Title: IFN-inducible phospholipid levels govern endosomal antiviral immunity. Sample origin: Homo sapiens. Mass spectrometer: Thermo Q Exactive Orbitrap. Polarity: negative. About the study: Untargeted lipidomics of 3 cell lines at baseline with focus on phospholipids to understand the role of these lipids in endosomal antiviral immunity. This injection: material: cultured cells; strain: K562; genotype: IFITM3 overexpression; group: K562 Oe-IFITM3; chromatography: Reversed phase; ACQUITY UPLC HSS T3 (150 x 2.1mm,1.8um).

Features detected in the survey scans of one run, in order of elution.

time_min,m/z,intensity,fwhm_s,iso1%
14.96,151.012,7.1e3,25,-
14.98,895.661,1.8e4,232,-
14.98,997.681,6.9e3,17,-
14.98,292.967,6.1e3,17,-
15.00,602.531,2.6e4,7,52
15.00,650.587,2.3e4,5,-
15.00,478.151,1.4e4,177,-
15.00,762.477,8.4e3,43,-
15.00,373.012,8.3e3,15,-
15.00,366.145,6.9e3,16,-
15.00,494.214,6.5e3,18,-
15.01,197.963,1.1e4,50,-
15.01,1011.653,6.3e3,18,-
15.06,520.354,1.0e4,66,-
15.06,938.636,8.2e3,20,-
15.08,772.457,8.3e3,12,-
15.08,249.154,7.3e3,15,-
15.08,353.202,6.1e3,10,-
15.10,361.971,1.2e4,85,-
15.10,679.406,9.0e3,11,-
15.10,699.443,7.3e3,11,-
15.10,915.693,6.3e3,12,-
15.10,524.336,6.3e3,16,-
15.13,920.717,2.7e4,220,-
15.13,461.162,2.3e4,123,-
15.13,879.669,1.2e4,210,-
15.13,334.952,7.5e3,18,-
15.13,495.306,7.0e3,13,-
15.13,855.564,6.8e3,7,-
15.13,867.596,6.8e3,19,-
15.13,239.130,6.2e3,13,-
15.13,325.152,6.1e3,14,-
15.15,423.163,1.4e4,202,-
15.15,567.393,9.0e3,27,-
15.15,405.225,8.9e3,24,-
15.15,837.563,5.5e3,12,-
15.15,651.342,5.3e3,12,-
15.17,891.684,1.7e4,153,78
15.17,424.925,1.1e4,15,-
15.17,451.311,1.0e4,19,-
